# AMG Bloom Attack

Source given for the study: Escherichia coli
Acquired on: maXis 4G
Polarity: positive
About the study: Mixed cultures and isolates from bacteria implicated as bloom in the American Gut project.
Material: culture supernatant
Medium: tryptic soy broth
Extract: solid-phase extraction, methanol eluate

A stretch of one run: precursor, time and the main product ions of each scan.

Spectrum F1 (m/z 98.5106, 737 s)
strong (>30%): 87.003 96.008
medium (5-30%): 78.004 86.005 88.022 90.944 95.861 97.008

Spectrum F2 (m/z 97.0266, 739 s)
strong (>30%): 86.922 87.003
medium (5-30%): 77.996 90.946 95.011

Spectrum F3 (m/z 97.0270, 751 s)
strong (>30%): 87.003

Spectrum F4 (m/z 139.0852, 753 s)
strong (>30%): 121.073 139.084
medium (5-30%): 94.048 98.021 99.936 108.068 109.073 110.078 111.082 112.067
weak (<5%): 80.049 111.019 120.063

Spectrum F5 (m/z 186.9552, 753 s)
strong (>30%): 105.929 118.943 138.050 139.133 153.955 159.955 161.066 163.938 165.141 173.082 181.948
medium (5-30%): 97.073 98.990 100.944 104.949 108.953 123.948 128.945 129.056 129.964 135.945 138.109 146.965 156.973 161.936 167.120 170.072 176.060

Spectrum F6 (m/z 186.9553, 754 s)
strong (>30%): 98.986 115.045 118.947 122.090 124.076 152.064 153.957 161.062 163.062 163.938 170.071 173.079 176.062 181.948 184.087
medium (5-30%): 90.946 102.963 118.968 131.975 139.120 141.106 143.959 149.994 166.065 167.109 174.084 179.055 180.991

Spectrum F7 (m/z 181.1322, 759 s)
strong (>30%): 159.968 181.134
medium (5-30%): 84.957 90.954 91.057 95.032 97.965 102.962 103.024 112.968 124.029 127.045 127.115 129.961 138.093 141.947 147.091 148.974 152.945 153.133 154.014 155.118 157.069 164.074 166.072 169.055 174.048 175.982

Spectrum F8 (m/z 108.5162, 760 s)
strong (>30%): 87.002 96.008
medium (5-30%): 90.905 90.942 95.008 98.008 100.939

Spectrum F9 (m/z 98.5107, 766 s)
strong (>30%): 87.005 96.007
medium (5-30%): 82.062 90.944 97.005
